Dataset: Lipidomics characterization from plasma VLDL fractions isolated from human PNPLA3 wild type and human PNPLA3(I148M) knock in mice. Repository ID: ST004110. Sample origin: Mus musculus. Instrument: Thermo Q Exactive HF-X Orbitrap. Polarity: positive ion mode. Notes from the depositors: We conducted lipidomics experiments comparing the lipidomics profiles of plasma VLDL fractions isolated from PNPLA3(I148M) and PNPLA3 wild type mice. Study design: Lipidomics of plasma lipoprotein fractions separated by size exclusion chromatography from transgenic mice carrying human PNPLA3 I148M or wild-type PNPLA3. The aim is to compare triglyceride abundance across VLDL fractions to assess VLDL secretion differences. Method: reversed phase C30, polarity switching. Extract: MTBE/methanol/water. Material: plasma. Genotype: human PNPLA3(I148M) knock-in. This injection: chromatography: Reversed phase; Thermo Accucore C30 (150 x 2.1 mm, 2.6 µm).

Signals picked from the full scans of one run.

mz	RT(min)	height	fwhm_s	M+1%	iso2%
347.2303	1.10	3.6e5	7	-	-
210.1699	1.10	3.2e5	12	-	-
284.1488	1.10	3.0e5	8	-	-
259.1514	1.10	3.0e5	10	-	-
271.1151	1.10	2.7e5	10	-	-
224.1495	1.10	1.7e5	15	-	-
241.1045	1.10	1.7e5	7	-	-
303.1779	1.10	1.4e5	10	-	-
305.1363	1.10	1.1e5	6	-	-
279.1202	1.10	1.0e5	6	-	-
251.1253	1.12	2.1e5	15	-	-
250.1650	1.12	1.9e5	11	-	-
267.1199	1.12	1.9e5	11	-	-
224.8848	1.12	1.3e5	19	-	-
324.2015	1.12	1.2e5	16	-	-
317.1940	1.12	1.2e5	10	-	-
268.1096	1.12	1.2e5	7	-	-
238.1424	1.12	1.1e5	10	-	-
255.1200	1.13	2.5e5	9	-	-
329.1569	1.13	2.4e5	10	-	-
263.1251	1.13	2.3e5	10	-	-
281.1357	1.13	2.2e5	15	-	-
246.1699	1.13	1.4e5	14	-	-
265.1409	1.15	3.5e5	10	-	-
301.1619	1.15	3.4e5	10	-	-
209.1008	1.15	3.3e5	14	-	-
240.1804	1.15	3.1e5	17	-	-
313.1619	1.15	2.6e5	11	-	-
254.1728	1.15	2.4e5	9	-	-
222.1466	1.15	2.3e5	10	-	-
235.1303	1.15	2.3e5	10	-	-
299.1465	1.15	2.1e5	10	-	-
216.1594	1.15	2.0e5	14	-	-
311.1462	1.15	1.9e5	13	-	-
327.1782	1.15	1.8e5	15	-	-
323.1463	1.15	1.7e5	13	-	-
345.1882	1.15	1.6e5	15	-	-
244.1543	1.15	1.5e5	14	-	-
239.0890	1.15	1.5e5	9	-	-
220.1696	1.15	1.5e5	15	-	-
327.1412	1.15	1.2e5	9	-	-
237.1109	1.15	1.2e5	15	-	-
253.1275	1.15	1.1e5	9	-	-
227.1269	1.15	1.0e5	15	-	-
243.1565	1.16	3.9e5	11	-	-
259.0940	1.16	3.4e5	13	-	-
329.1932	1.16	2.9e5	15	-	-
287.1463	1.16	2.7e5	11	-	-
283.1516	1.16	2.4e5	11	-	-
246.1851	1.16	2.3e5	12	-	-
258.1698	1.16	1.9e5	10	-	-
238.1650	1.16	1.7e5	12	-	-
260.1854	1.16	1.7e5	11	-	-
212.1645	1.16	1.6e5	11	-	-
296.2067	1.16	1.5e5	13	-	-
252.1575	1.16	1.4e5	9	-	-
273.1313	1.16	1.3e5	17	-	-
260.1492	1.16	1.2e5	18	-	-
367.1724	1.16	1.2e5	12	-	-
398.3627	1.16	1.2e5	31	-	-
225.1100	1.16	1.1e5	10	-	-
353.1934	1.16	1.1e5	6	-	-
228.1594	1.16	1.1e5	14	-	-
325.1986	1.16	1.1e5	33	-	-
266.1725	1.18	3.9e5	10	-	-
230.1750	1.18	3.7e5	11	-	-
340.1364	1.18	3.6e5	9	-	-
285.1671	1.18	3.4e5	14	-	-
268.2118	1.18	2.5e5	10	-	-
325.1619	1.18	2.2e5	13	-	-
238.2012	1.18	2.1e5	10	-	-
236.1626	1.18	2.0e5	11	-	-
341.1367	1.18	1.7e5	9	-	-
249.1462	1.18	1.5e5	15	-	-
297.1674	1.18	1.4e5	15	-	-
249.1697	1.18	1.4e5	13	-	-
291.1566	1.18	1.3e5	12	-	-
241.1427	1.18	1.3e5	11	-	-
320.2067	1.18	1.2e5	13	-	-
233.1748	1.18	1.0e5	11	-	-
575.2311	1.19	4.3e5	5	24	-
252.2168	1.19	3.9e5	10	-	-
260.2009	1.19	3.7e5	12	23	-
309.2268	1.19	3.3e5	10	-	-
266.1962	1.19	2.8e5	9	-	-
336.2013	1.19	2.6e5	9	-	-
287.1826	1.19	2.6e5	11	-	-
326.2529	1.19	2.3e5	11	-	-
293.1721	1.19	2.2e5	11	-	-
256.1906	1.19	2.1e5	22	-	-
373.2197	1.19	2.1e5	10	-	-
308.2065	1.19	2.0e5	11	-	-
240.0688	1.19	1.9e5	8	-	-
263.1489	1.19	1.9e5	9	-	-
279.1571	1.19	1.9e5	15	-	-
292.1754	1.19	1.8e5	9	-	-
307.1514	1.19	1.8e5	13	-	-
297.1308	1.19	1.7e5	12	-	-
234.1486	1.19	1.7e5	9	-	-
242.1749	1.19	1.7e5	13	-	-
